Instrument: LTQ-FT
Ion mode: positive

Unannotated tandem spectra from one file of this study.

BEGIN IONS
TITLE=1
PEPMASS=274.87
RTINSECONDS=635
122.8672 17
190.7893 100
206.8644 84
END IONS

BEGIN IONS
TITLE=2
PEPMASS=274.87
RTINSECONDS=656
122.7935 20
190.7998 100
206.7698 64
END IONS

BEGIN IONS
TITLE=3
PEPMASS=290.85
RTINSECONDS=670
206.7884 100
END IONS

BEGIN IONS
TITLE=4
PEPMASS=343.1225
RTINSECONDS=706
288.7372 3
324.9694 100
END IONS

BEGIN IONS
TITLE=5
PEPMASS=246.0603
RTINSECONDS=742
174.0289 100
210.0221 3
227.9863 32
END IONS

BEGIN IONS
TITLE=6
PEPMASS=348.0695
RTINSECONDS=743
119.0093 5
135.9325 100
END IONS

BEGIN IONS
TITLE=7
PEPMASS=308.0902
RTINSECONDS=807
161.9655 12
163.0178 11
164.0242 24
179.0177 55
180.0279 55
180.9672 100
233.9992 13
235.1159 21
291.1593 7
292.1056 10
END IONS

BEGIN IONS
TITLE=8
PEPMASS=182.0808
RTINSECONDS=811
135.9920 18
164.9420 100
END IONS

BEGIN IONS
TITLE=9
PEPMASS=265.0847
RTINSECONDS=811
118.9670 53
135.9632 100
201.9927 2
246.9261 4
248.0533 8
END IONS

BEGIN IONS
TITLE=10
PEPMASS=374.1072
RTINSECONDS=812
136.0660 6
148.0257 3
164.8661 11
182.0562 100
212.0779 6
227.1030 7
310.2312 3
340.9576 3
356.2237 23
365.0032 9
END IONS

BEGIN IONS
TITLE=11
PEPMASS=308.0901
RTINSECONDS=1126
161.9918 10
163.0209 9
164.0052 22
178.9904 48
179.9995 47
180.9610 100
234.0057 13
235.0989 20
291.1408 8
292.1748 7
END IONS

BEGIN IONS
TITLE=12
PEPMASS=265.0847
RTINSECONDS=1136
118.9416 52
135.8718 100
202.0196 2
246.9962 3
248.1038 9
END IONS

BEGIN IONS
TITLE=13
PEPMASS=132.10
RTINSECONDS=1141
85.9107 100
END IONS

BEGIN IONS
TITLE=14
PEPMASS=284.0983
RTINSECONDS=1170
108.9821 2
149.0243 3
152.0540 100
247.2725 6
265.1520 8
266.2368 2
END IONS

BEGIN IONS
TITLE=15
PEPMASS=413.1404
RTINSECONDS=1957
281.1050 100
395.3305 2
397.4216 3
END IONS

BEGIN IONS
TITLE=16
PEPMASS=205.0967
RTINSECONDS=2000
188.0006 100
END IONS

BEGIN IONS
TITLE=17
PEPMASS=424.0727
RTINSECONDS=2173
182.0146 100
343.9555 9
END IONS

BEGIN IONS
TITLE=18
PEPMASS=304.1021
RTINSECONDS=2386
205.1819 2
262.9184 4
286.9640 100
294.7932 2
END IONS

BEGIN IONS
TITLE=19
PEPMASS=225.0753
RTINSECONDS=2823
207.0120 100
END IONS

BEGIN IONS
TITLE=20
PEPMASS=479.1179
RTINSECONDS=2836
317.1363 100
345.1280 2
461.1614 3
END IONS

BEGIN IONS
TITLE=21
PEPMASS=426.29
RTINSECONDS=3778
185.2001 22
237.2137 11
256.1459 14
269.8357 11
293.2811 15
302.3377 21
339.0668 10
355.3907 18
408.2730 100
409.1024 16
END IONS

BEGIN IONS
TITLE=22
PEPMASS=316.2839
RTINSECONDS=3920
245.2498 2
263.2919 3
280.2800 46
285.1285 3
298.2743 100
299.1273 6
END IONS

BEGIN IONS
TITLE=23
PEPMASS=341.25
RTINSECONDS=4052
149.1159 3
157.0962 3
295.2342 3
323.2443 100
END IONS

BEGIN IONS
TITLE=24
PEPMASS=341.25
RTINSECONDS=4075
121.0872 2
210.9289 3
245.0094 3
247.2155 5
266.9983 2
285.2595 2
299.0238 2
299.9030 2
305.3635 7
323.2310 100
END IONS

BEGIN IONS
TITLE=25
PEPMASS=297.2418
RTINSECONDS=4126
237.0276 3
239.1954 7
251.1110 5
261.3060 6
279.2320 100
281.1308 4
END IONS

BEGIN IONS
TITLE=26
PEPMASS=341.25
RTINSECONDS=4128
216.9797 2
245.1901 3
253.2078 2
305.3050 5
313.3128 3
323.2362 100
END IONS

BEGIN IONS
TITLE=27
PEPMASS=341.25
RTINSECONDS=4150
121.1374 2
149.0352 3
247.2419 3
253.1612 2
323.2454 100
END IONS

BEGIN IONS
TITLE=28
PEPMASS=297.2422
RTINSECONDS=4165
197.1326 6
218.9738 3
220.2339 2
239.1180 10
251.1112 5
253.0750 4
255.1702 3
261.1574 7
269.2104 3
279.2239 100
END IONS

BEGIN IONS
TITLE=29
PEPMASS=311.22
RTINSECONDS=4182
153.1835 2
177.1852 3
197.1124 2
223.0415 3
225.0819 2
251.2234 3
265.1411 6
267.2077 2
275.2552 14
293.2050 100
END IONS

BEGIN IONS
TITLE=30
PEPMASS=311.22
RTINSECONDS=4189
194.9825 3
196.7794 16
211.0560 6
215.2395 3
253.2605 12
267.3285 7
269.1965 8
275.1575 9
283.0942 3
293.2029 100
END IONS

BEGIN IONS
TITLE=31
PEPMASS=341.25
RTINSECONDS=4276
133.0890 3
134.9268 2
187.1906 2
210.9408 2
217.0172 2
239.2550 3
247.2619 7
304.7390 3
323.2404 100
324.2192 2
END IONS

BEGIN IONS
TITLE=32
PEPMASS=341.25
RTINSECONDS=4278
217.1845 2
245.2675 3
247.2885 5
305.0640 3
323.2306 100
END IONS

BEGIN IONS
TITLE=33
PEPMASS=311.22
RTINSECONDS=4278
155.0380 4
180.8267 7
215.2664 3
229.0341 3
239.1328 3
275.2818 10
290.3609 3
293.2162 100
299.2341 3
302.2173 3
END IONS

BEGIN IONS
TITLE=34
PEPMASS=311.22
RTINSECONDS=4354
207.1490 2
237.1344 4
251.0676 4
253.0646 5
264.9216 4
275.1732 13
283.1460 3
293.2104 100
END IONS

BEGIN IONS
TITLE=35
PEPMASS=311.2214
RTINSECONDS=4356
195.0926 3
211.0245 3
251.2684 2
253.1746 3
275.2047 13
293.2104 100
301.6934 2
END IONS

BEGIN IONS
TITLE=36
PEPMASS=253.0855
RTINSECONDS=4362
129.8918 1
150.9414 11
151.8958 3
206.0184 3
225.1575 1
235.1003 1
236.0549 5
238.0834 2
239.0796 1
253.0872 100
END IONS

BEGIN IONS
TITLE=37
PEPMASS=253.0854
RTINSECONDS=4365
128.9293 6
150.9651 100
152.0451 15
225.1017 8
226.1735 5
236.0012 6
238.1652 19
END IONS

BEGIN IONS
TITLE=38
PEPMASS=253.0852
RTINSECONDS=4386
128.9564 1
151.0036 10
152.0442 2
225.0587 1
238.0797 2
239.0976 1
253.0867 100
END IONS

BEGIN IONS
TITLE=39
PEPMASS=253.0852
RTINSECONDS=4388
129.0344 1
151.0526 11
151.9724 2
167.0355 1
197.1490 1
225.1078 1
226.1026 1
238.1392 2
239.1841 1
253.0860 100
END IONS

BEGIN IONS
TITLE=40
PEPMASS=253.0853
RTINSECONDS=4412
129.0158 8
151.0218 100
167.0931 7
183.2286 5
197.0462 10
225.0220 18
226.0339 4
238.0990 23
239.1645 4
253.0847 75
END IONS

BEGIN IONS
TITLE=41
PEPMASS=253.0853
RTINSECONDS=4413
128.9445 1
150.9713 9
152.0045 2
197.1698 1
225.0745 1
236.2688 1
238.1759 2
253.0828 100
END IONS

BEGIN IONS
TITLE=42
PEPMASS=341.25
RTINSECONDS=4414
121.0211 2
135.0870 3
245.1979 3
247.3123 4
299.2736 2
305.1752 4
323.2432 100
END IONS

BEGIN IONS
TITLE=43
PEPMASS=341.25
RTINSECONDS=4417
149.1937 2
211.2056 3
247.1492 10
305.1659 3
323.2438 100
323.8984 2
END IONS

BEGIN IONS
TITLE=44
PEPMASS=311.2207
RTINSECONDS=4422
169.1011 3
184.9578 3
217.1771 3
238.8588 3
250.8595 3
253.2584 21
270.0033 4
275.2934 12
283.2242 3
293.2017 100
END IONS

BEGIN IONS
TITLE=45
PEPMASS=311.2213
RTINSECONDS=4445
131.0420 2
251.2963 3
252.9760 4
275.1085 10
283.1718 2
293.2186 100
299.9478 4
END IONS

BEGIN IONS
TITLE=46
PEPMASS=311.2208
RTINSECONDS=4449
211.0230 4
247.1374 2
251.1964 4
253.1410 4
257.1304 3
275.2195 18
281.2327 2
283.3252 2
292.0908 2
293.2037 100
END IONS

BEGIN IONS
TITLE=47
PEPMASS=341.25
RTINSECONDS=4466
299.0807 2
305.2607 3
313.3187 3
323.2382 100
END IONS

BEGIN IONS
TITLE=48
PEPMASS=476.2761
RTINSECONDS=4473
335.3421 100
458.2204 6
END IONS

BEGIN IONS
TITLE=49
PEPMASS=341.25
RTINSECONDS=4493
149.0565 2
187.0415 2
231.0141 2
245.2967 3
247.2758 4
305.2190 4
323.2402 100
END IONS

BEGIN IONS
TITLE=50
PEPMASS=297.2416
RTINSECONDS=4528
197.1185 7
225.2492 3
239.2477 8
251.0521 4
255.2473 3
261.1494 4
279.2240 100
END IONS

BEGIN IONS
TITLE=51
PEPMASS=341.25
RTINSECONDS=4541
143.1240 2
161.0160 3
172.8476 5
259.0793 2
305.2080 7
323.2404 100
END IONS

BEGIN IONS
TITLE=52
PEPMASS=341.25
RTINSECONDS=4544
120.9459 3
247.1309 4
299.1802 4
305.1783 4
323.2471 100
END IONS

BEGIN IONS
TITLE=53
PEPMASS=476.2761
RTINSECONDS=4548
261.2747 5
335.3134 60
415.3552 11
458.1753 100
END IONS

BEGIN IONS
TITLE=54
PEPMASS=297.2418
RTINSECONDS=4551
139.0699 3
196.9346 6
203.0939 3
237.1797 2
260.9714 6
269.1438 2
279.2325 100
287.9992 2
END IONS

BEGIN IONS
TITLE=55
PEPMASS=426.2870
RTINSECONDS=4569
203.0390 12
212.9715 6
239.1824 10
281.1948 8
379.2346 9
380.0376 9
381.3284 13
384.7639 11
408.2814 100
409.1028 14
END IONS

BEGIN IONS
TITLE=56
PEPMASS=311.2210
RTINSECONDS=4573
169.1130 3
177.0717 3
209.0596 6
211.0144 7
226.9721 9
266.8837 2
269.3102 5
275.3093 18
290.1342 4
293.2190 100
END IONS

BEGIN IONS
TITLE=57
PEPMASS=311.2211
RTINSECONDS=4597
155.0044 2
209.0643 2
211.1650 6
226.9849 3
235.1197 3
251.1312 3
253.1759 6
275.0843 13
283.2714 3
293.2074 100
END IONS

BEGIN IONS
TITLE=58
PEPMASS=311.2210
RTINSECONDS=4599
197.0446 5
224.9883 3
239.2805 3
251.2671 3
253.1355 7
257.2646 3
265.0259 4
268.2870 3
275.1571 14
293.2040 100
END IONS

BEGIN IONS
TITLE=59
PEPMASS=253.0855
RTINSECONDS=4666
128.9686 12
135.1459 6
151.0176 100
197.0649 12
207.2567 6
211.1107 6
217.1861 11
225.2481 19
235.0530 49
238.1565 13
END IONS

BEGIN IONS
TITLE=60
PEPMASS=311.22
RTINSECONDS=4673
169.0846 3
194.9241 3
197.1820 4
223.2371 3
225.1732 5
251.2378 5
253.1503 19
275.2121 12
293.2072 100
302.9181 4
END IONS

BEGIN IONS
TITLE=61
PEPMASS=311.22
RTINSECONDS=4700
88.0469 3
161.1434 4
182.8832 3
196.9711 4
239.0913 5
251.2898 4
253.0077 17
265.2076 4
275.2211 28
293.2025 100
END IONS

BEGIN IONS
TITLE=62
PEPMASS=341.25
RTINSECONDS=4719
187.0581 2
247.2409 4
305.2184 3
323.2284 100
END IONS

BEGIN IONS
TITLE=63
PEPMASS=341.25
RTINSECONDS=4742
247.2693 3
323.2379 100
END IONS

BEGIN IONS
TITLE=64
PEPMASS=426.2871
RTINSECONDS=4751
208.8132 16
331.3234 14
337.2345 11
356.0944 11
361.0050 14
363.2571 13
366.2708 22
390.2708 18
408.2784 100
409.2664 17
END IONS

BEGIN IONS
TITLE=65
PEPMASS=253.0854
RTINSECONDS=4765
128.9387 13
151.0284 100
168.9517 10
196.8986 13
207.1020 21
211.0930 26
217.2111 24
225.1932 27
235.1879 87
238.1104 13
END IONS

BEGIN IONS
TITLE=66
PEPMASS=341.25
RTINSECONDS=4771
146.9510 2
217.1456 2
305.2088 2
323.2474 100
END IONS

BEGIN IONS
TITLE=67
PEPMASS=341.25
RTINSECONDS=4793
217.1725 2
247.2774 5
305.3006 2
323.2446 100
END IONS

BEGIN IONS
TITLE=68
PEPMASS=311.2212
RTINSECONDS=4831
195.0829 2
225.1098 2
235.2292 2
241.0968 2
253.0855 8
275.2333 19
283.1925 2
293.2148 100
END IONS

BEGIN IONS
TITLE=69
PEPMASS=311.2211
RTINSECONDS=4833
137.0050 3
180.9073 3
183.0660 3
208.9678 2
211.0797 3
227.1426 3
251.1448 4
253.0371 5
275.2334 18
293.2157 100
END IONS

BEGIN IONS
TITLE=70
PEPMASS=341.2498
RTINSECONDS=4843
135.0764 3
245.1680 2
247.1990 4
323.2352 100
END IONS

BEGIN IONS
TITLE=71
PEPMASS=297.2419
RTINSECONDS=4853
197.1088 4
211.1177 3
221.2346 2
225.1287 2
243.1087 2
251.0064 3
261.2379 5
279.2384 100
END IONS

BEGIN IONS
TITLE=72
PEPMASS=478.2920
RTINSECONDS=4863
306.2358 2
337.3399 53
417.0842 2
460.1866 100
END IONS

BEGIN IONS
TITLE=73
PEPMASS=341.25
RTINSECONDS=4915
163.1891 2
172.9762 2
188.8659 2
231.1283 2
247.2855 4
299.2141 2
305.3705 4
323.2347 100
END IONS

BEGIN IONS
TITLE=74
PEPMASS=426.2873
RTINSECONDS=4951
163.8576 12
221.1949 12
245.0557 15
257.2576 17
265.2458 12
320.8366 23
391.1515 18
392.2607 17
395.2069 35
408.2731 100
END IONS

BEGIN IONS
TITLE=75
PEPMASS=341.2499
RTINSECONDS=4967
135.0531 2
175.1131 2
247.1752 4
323.2420 100
END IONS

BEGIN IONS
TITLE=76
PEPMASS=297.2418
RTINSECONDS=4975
182.9682 3
185.0342 4
197.1199 5
199.1028 3
211.0651 2
237.1944 3
239.2080 3
243.1286 3
261.2995 6
279.2346 100
END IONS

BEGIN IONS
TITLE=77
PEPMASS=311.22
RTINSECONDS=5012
143.0121 2
181.0196 2
211.0599 2
222.9616 2
239.2859 3
253.0975 3
265.1805 2
275.2649 11
293.2182 100
END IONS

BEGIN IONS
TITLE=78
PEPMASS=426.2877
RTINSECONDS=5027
267.9886 8
350.1721 9
354.3382 9
357.2355 9
367.1693 11
390.1396 9
391.1574 13
406.4348 18
408.2870 100
409.1978 9
END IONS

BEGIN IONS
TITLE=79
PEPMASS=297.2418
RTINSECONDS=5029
153.0651 2
179.0056 5
196.9571 7
221.1299 3
225.0678 2
239.1587 4
261.2121 4
279.2220 100
END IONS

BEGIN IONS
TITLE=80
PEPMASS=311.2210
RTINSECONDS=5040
142.9873 3
193.0317 3
195.0608 3
223.2410 3
249.0236 4
253.2154 5
267.0561 3
290.7605 5
293.2154 100
294.3279 4
END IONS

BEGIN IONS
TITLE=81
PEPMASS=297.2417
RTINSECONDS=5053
183.1188 4
197.0535 4
211.0709 3
237.1237 3
239.1660 11
251.1816 3
261.3188 5
279.2247 100
END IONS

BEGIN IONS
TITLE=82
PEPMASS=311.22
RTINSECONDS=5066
133.0769 3
149.1765 5
153.0690 3
195.2214 7
196.9196 5
213.1736 4
265.2734 3
275.2621 8
280.8866 5
293.2031 100
END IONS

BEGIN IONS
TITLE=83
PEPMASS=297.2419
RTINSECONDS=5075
97.1358 3
169.0965 4
183.0114 4
196.9757 12
219.1841 6
237.1327 4
239.2280 9
261.2930 7
270.2753 3
279.2253 100
END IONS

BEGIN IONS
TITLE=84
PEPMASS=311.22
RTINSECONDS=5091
150.9540 3
166.8473 2
183.0005 4
225.0274 4
241.0822 4
242.7944 3
253.0225 7
275.1882 8
293.2075 100
301.9902 2
END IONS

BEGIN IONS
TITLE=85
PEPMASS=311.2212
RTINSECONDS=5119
139.0632 2
166.1229 2
189.1240 3
211.2670 10
253.0899 7
265.3245 3
267.0746 6
274.9884 18
290.2594 5
293.2147 100
END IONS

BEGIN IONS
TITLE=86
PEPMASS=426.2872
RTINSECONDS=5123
155.0762 14
253.9684 10
267.2937 15
289.3122 17
334.1059 12
386.4018 15
394.3669 13
407.2683 21
408.2719 100
411.1878 20
END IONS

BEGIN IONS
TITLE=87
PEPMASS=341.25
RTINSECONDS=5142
135.0309 3
187.1091 3
305.2763 3
323.2318 100
END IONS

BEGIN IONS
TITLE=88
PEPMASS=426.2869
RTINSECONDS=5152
175.0106 19
227.1095 20
257.2006 13
294.0562 29
298.0266 32
298.6898 19
308.2885 20
340.4063 23
390.2221 21
408.2831 100
END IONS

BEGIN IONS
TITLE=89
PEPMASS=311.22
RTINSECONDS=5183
169.0246 3
180.8967 3
183.0351 3
197.1508 5
211.1506 5
251.2307 6
253.2510 10
269.1797 4
275.3402 15
293.2151 100
END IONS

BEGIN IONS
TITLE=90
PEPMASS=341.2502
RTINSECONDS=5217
121.0442 2
135.0450 3
156.9322 3
247.2378 7
299.1570 3
305.2651 3
323.2479 100
END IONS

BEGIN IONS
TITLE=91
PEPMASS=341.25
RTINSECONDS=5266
121.0898 3
135.0132 3
149.1440 2
247.2025 7
259.1729 3
299.1889 3
305.2194 4
323.2469 100
END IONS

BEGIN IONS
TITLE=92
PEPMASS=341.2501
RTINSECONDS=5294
120.9703 2
156.9984 2
173.0760 2
247.1337 5
305.2847 4
323.2451 100
END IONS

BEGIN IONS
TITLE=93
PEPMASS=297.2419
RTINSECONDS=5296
182.9772 2
197.0727 7
211.0682 6
225.1912 3
233.2782 4
237.0770 4
239.1244 11
243.2348 3
261.2466 4
279.2220 100
END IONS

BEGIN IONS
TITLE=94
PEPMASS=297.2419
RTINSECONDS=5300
183.0725 4
196.9268 2
211.2366 5
233.1378 5
237.1031 4
239.0473 4
243.1492 2
251.1331 7
261.2249 4
279.2393 100
END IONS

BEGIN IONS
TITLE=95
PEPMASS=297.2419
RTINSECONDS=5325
152.8712 6
196.8934 12
206.9454 4
211.1535 3
214.8961 3
223.2037 4
237.1316 5
239.0913 18
255.1318 3
279.2316 100
END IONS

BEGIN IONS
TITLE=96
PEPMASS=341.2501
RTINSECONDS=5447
142.9828 3
173.0715 3
187.0862 4
247.1741 2
299.3113 2
305.2777 4
323.2375 100
END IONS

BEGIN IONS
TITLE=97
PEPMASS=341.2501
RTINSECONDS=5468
173.0418 2
187.0226 2
223.2038 2
247.1690 5
299.2751 2
305.2272 5
313.3376 3
323.2336 100
END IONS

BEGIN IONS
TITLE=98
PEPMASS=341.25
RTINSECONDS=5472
169.0346 2
247.2516 4
295.2479 3
299.2809 3
305.3326 5
313.3397 4
323.2372 100
END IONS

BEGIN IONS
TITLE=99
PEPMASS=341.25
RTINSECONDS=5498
134.9647 4
149.1810 3
158.8121 6
169.0108 2
173.0092 3
204.8641 3
211.1256 4
287.1350 3
295.2885 4
323.2373 100
END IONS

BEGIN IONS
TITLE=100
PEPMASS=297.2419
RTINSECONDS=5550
138.8465 5
196.9868 4
210.9966 4
221.1885 2
237.1141 3
239.1679 10
279.2360 100
END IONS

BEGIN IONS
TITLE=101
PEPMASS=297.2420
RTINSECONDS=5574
138.8965 4
153.0272 3
196.9952 6
209.1094 2
221.2450 3
237.2600 2
239.1993 9
261.2734 2
279.2320 100
END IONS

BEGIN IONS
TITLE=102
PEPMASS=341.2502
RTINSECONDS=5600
120.9919 3
135.0797 4
158.8888 6
173.0669 7
186.9610 2
247.2178 6
295.3135 3
305.2628 5
313.3123 4
323.2357 100
END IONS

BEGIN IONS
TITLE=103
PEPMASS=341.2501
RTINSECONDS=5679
142.9888 8
168.8806 4
172.9610 4
179.0560 2
187.1656 2
211.0515 4
247.1979 4
295.2519 3
305.1913 5
323.2479 100
END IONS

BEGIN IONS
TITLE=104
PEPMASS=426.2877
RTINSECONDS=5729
281.2400 33
297.3509 11
339.3043 30
357.2486 14
363.3126 15
379.2403 17
380.7709 19
407.3575 13
408.2714 100
409.2978 9
END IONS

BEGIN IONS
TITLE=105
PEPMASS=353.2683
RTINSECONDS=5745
201.1312 7
209.0440 4
243.2190 37
261.2530 100
263.2288 7
279.2682 9
311.3023 5
312.1245 8
317.2408 4
335.2641 50
END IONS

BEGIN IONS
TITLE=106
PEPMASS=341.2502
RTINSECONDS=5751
120.9375 4
143.0069 4
168.9170 3
173.0899 4
197.1347 3
210.9605 9
241.1506 2
295.3481 4
323.2368 100
325.1306 4
END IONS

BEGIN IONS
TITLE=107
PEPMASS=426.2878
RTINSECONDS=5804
169.0571 13
281.2834 14
339.3132 20
365.1919 23
366.2685 38
376.3919 20
380.3812 23
407.2303 26
408.2634 100
409.1893 17
END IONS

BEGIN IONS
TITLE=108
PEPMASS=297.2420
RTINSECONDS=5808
139.0215 5
197.0905 8
211.0518 2
237.2504 3
239.1916 16
243.2742 2
261.2396 2
279.2259 100
END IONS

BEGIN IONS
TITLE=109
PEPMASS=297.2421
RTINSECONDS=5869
123.0444 3
139.0211 13
152.9194 3
197.0434 19
213.2001 3
221.1624 5
237.1864 3
239.2798 24
255.1134 3
279.2270 100
END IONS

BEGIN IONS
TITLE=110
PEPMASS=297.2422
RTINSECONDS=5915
197.0615 12
211.1218 3
221.1099 3
237.2009 4
239.2069 24
251.2966 3
253.1479 2
261.2271 3
279.2221 100
281.1727 3
END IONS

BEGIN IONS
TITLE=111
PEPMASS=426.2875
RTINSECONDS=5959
190.9474 11
332.2730 10
343.3180 9
380.4156 8
381.1194 15
390.1969 12
391.1070 18
398.4374 21
408.2656 100
409.1876 21
END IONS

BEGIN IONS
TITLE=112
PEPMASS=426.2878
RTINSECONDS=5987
205.1449 11
227.1090 7
329.1034 7
369.4091 7
380.0973 10
381.3686 8
395.2542 9
403.3344 17
408.2717 100
417.5112 8
END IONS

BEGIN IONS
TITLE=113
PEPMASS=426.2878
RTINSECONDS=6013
194.8293 8
288.0693 9
359.3214 15
368.2829 16
377.3940 16
390.1002 16
397.6855 21
407.3291 16
408.2647 100
409.3038 32
END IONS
